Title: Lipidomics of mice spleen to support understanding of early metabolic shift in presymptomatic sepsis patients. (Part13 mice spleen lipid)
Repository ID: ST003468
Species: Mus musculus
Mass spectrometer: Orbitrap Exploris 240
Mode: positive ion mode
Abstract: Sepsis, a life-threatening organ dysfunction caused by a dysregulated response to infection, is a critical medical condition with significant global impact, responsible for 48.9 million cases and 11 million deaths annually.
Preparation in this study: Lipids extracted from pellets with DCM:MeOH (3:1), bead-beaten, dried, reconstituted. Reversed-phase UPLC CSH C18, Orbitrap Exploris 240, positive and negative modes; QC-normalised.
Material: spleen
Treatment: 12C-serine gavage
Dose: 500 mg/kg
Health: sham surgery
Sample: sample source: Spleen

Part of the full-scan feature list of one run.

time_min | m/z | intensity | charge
13.19 | 1093.235 | 1.5e7 | 1
13.19 | 355.070 | 1.1e7 | 1
13.19 | 299.062 | 1.0e7 | 1
13.19 | 359.028 | 9.8e6 | 1
13.19 | 285.010 | 7.5e6 | -
13.19 | 1073.113 | 7.3e6 | -
13.19 | 1099.321 | 6.2e6 | -
13.20 | 1101.339 | 5.0e7 | 1
13.20 | 1100.337 | 4.5e7 | -
13.20 | 1037.272 | 8.7e6 | 1
13.20 | 1137.253 | 7.8e6 | -
13.21 | 1012.267 | 9.8e6 | 1
13.22 | 1040.299 | 4.7e7 | 1
13.22 | 967.211 | 1.4e7 | 1
13.22 | 746.569 | 7.4e6 | 1
13.23 | 848.272 | 1.7e8 | 1
13.23 | 636.556 | 1.8e7 | 1
13.23 | 1060.255 | 9.5e6 | -
13.23 | 1058.254 | 8.0e6 | 1
13.23 | 1026.283 | 6.7e6 | 1
13.24 | 641.512 | 8.3e6 | -
13.28 | 1100.266 | 1.9e7 | 1
13.28 | 1103.265 | 1.3e7 | 1
13.29 | 774.253 | 1.4e7 | 1
13.30 | 984.237 | 7.2e7 | 1
13.31 | 536.613 | 7.1e6 | 1
13.38 | 1100.267 | 2.6e7 | 1
13.38 | 908.239 | 2.2e7 | 1
13.38 | 1072.234 | 8.8e6 | -
13.40 | 1044.204 | 4.9e7 | 1
13.40 | 1134.254 | 3.5e7 | 1
13.40 | 758.222 | 1.0e7 | 1
13.41 | 1073.235 | 8.6e6 | 1
13.41 | 1193.315 | 8.5e6 | -
13.41 | 780.590 | 7.2e6 | 1
13.42 | 744.206 | 2.1e7 | 1
13.43 | 924.270 | 2.2e7 | 1
13.43 | 1194.221 | 1.2e7 | 1
13.48 | 1005.166 | 7.4e6 | 1
13.48 | 989.187 | 6.5e6 | -
13.49 | 984.237 | 1.6e8 | 1
13.49 | 786.307 | 3.8e7 | 1
13.49 | 1040.298 | 3.7e7 | 1
13.49 | 1012.267 | 2.5e7 | 1
13.49 | 1026.284 | 1.3e7 | 1
13.49 | 967.212 | 9.3e6 | 1
13.49 | 990.185 | 9.3e6 | 1
13.53 | 862.287 | 7.6e6 | -
13.53 | 863.288 | 6.7e6 | 1
13.54 | 924.270 | 1.3e8 | 1
13.54 | 952.300 | 1.2e7 | 1
13.54 | 817.193 | 7.5e6 | -
13.54 | 818.194 | 6.7e6 | 1
13.55 | 1250.283 | 7.2e6 | -
13.56 | 1059.256 | 6.8e6 | 1
13.56 | 1058.254 | 6.2e6 | -
13.57 | 966.317 | 9.2e8 | 1
13.57 | 1022.380 | 2.8e7 | 1
13.57 | 994.348 | 1.9e7 | 1
13.57 | 1009.361 | 7.2e6 | 1
13.57 | 1008.359 | 7.0e6 | -
13.58 | 982.257 | 3.9e7 | 1
13.58 | 1039.320 | 9.1e6 | -
13.58 | 1038.319 | 7.9e6 | -
13.59 | 892.297 | 8.5e6 | -
13.59 | 893.299 | 8.4e6 | 1
13.60 | 835.667 | 8.1e6 | 1
13.61 | 1146.327 | 2.1e9 | 1
13.61 | 1202.389 | 1.2e8 | 1
13.61 | 813.684 | 6.0e7 | 1
13.61 | 202.078 | 3.4e7 | 1
13.61 | 1188.369 | 1.9e7 | 1
13.61 | 1169.254 | 1.6e7 | 1
13.61 | 1147.158 | 1.5e7 | 3
13.61 | 1148.157 | 1.4e7 | 3
13.61 | 1147.461 | 1.2e7 | 1
13.61 | 1167.255 | 1.2e7 | 1
13.61 | 359.028 | 1.1e7 | 1
13.61 | 355.070 | 1.1e7 | 1
13.61 | 1149.156 | 1.0e7 | 3
13.61 | 203.086 | 8.1e6 | -
13.61 | 299.062 | 7.7e6 | 1
13.61 | 1111.289 | 6.4e6 | 1
13.61 | 1147.543 | 6.3e6 | -
13.62 | 1113.287 | 8.8e6 | 1
13.64 | 1175.357 | 3.3e7 | 1
13.64 | 1174.356 | 2.7e7 | -
13.64 | 1251.283 | 9.5e6 | 1
13.65 | 787.669 | 2.2e7 | 1
13.66 | 758.222 | 8.1e7 | 1
13.66 | 1134.254 | 3.7e7 | 1
13.66 | 924.270 | 3.4e7 | 1
13.66 | 1190.310 | 2.2e7 | 1
13.66 | 1163.282 | 6.3e6 | 1
13.67 | 591.496 | 1.1e7 | 1
13.67 | 814.284 | 9.2e6 | 1
13.67 | 1160.003 | 6.2e6 | 1
13.68 | 684.239 | 1.6e7 | 1
13.70 | 742.281 | 2.2e7 | 1
13.70 | 1386.193 | 1.3e7 | 1
13.70 | 1442.256 | 7.6e6 | 1
13.71 | 617.512 | 6.3e6 | 1
13.72 | 612.556 | 6.8e6 | 1
13.74 | 922.291 | 1.5e8 | 1
13.74 | 1352.206 | 1.8e7 | 1
13.74 | 1296.144 | 1.7e7 | 1
13.74 | 662.572 | 1.1e7 | 1
13.77 | 952.301 | 1.3e7 | 1
13.77 | 981.334 | 1.2e7 | 1
13.77 | 980.333 | 1.1e7 | -
13.78 | 926.271 | 9.1e7 | 1
13.78 | 638.572 | 9.4e6 | 1
13.78 | 1242.177 | 8.6e6 | 1
13.78 | 889.233 | 7.2e6 | -
13.78 | 890.234 | 6.8e6 | 1
13.80 | 1058.256 | 1.0e7 | 1
13.84 | 1176.210 | 6.6e7 | 1
13.84 | 1236.178 | 6.5e7 | 1
13.84 | 1074.288 | 3.1e7 | 1
13.84 | 1292.239 | 3.0e7 | 1
13.84 | 1232.273 | 2.6e7 | 1
13.84 | 1086.160 | 1.4e7 | 1
13.85 | 810.682 | 1.3e7 | 1
13.85 | 1264.205 | 8.9e6 | 1
13.85 | 832.664 | 7.0e6 | 1
13.88 | 1026.193 | 1.1e8 | 1
13.88 | 1082.254 | 7.9e6 | 1
13.90 | 646.613 | 1.2e7 | 1
13.90 | 698.255 | 6.2e6 | 1
13.93 | 1276.408 | 9.7e7 | 1
13.93 | 1248.374 | 3.0e7 | 1
13.93 | 1077.286 | 1.7e7 | 1
13.93 | 1262.384 | 1.5e7 | 1
13.93 | 1132.349 | 1.3e7 | 1
13.93 | 1222.531 | 1.1e7 | 1
13.93 | 1186.309 | 7.7e6 | 1
13.93 | 203.086 | 7.0e6 | -
13.94 | 1220.346 | 1.5e9 | 1
13.94 | 202.078 | 3.1e7 | 1
13.94 | 1243.274 | 1.7e7 | 1
13.94 | 1241.273 | 1.3e7 | 1
13.94 | 1221.161 | 1.1e7 | 1
13.94 | 1221.199 | 9.8e6 | 3
13.94 | 1172.306 | 6.7e6 | 1
13.95 | 1135.254 | 2.1e7 | -
13.95 | 1134.254 | 1.9e7 | -
13.95 | 1137.253 | 1.3e7 | 1
13.95 | 1116.242 | 9.4e6 | 1
13.95 | 359.028 | 6.3e6 | 1
13.96 | 1190.315 | 1.5e7 | 1
13.97 | 1096.399 | 2.6e7 | 1
13.97 | 1292.239 | 1.9e7 | 1
13.97 | 1385.289 | 8.9e6 | -
13.98 | 1040.336 | 6.5e8 | 1
13.98 | 1236.176 | 1.9e7 | 1
13.98 | 818.225 | 1.1e7 | 1
13.98 | 1068.366 | 1.0e7 | 1
13.98 | 1445.257 | 7.0e6 | 1
13.99 | 1056.276 | 2.2e7 | 1
13.99 | 1390.191 | 7.3e6 | -
13.99 | 1114.343 | 6.6e6 | -
14.01 | 860.326 | 3.4e7 | 1
14.04 | 1176.210 | 1.6e8 | 1
14.04 | 1232.273 | 4.1e7 | 1
14.04 | 1204.238 | 1.4e7 | 1
14.04 | 1130.350 | 1.4e7 | 1
14.04 | 1218.256 | 7.7e6 | 1
14.05 | 1074.287 | 3.2e7 | 1
14.11 | 1116.243 | 1.3e8 | 1
14.11 | 1172.305 | 2.4e7 | 1
14.11 | 1326.228 | 1.9e7 | 1
14.11 | 1144.273 | 8.1e6 | 1
14.12 | 1206.300 | 1.1e7 | 1
14.13 | 996.310 | 8.8e7 | 1
14.15 | 1176.210 | 1.1e8 | 1
14.15 | 1232.273 | 3.4e7 | 1
14.15 | 1204.238 | 6.7e6 | -
14.17 | 832.240 | 4.5e7 | 1
14.17 | 1224.300 | 7.4e6 | 1
14.18 | 736.543 | 2.0e7 | 1
14.19 | 966.226 | 4.4e7 | 1
14.19 | 816.300 | 1.3e7 | 1
14.19 | 1382.290 | 9.0e6 | -
14.21 | 1294.365 | 1.1e9 | 1
14.21 | 1350.427 | 1.0e8 | 1
14.21 | 202.078 | 2.1e7 | 1
14.21 | 1336.404 | 1.3e7 | 1
14.21 | 1296.202 | 8.8e6 | 1
14.21 | 1315.293 | 8.4e6 | -
14.21 | 1294.567 | 8.3e6 | 1
14.21 | 1294.164 | 8.2e6 | 1
14.22 | 1316.294 | 1.3e7 | 1
14.23 | 815.700 | 1.6e7 | 1
14.23 | 1322.398 | 1.6e7 | 1
14.26 | 619.527 | 2.2e7 | 1
14.26 | 614.572 | 1.5e7 | 1
14.26 | 1216.065 | 1.4e7 | 1
14.26 | 579.535 | 8.5e6 | 1
14.26 | 635.501 | 6.3e6 | 1
14.27 | 1270.258 | 1.2e7 | -
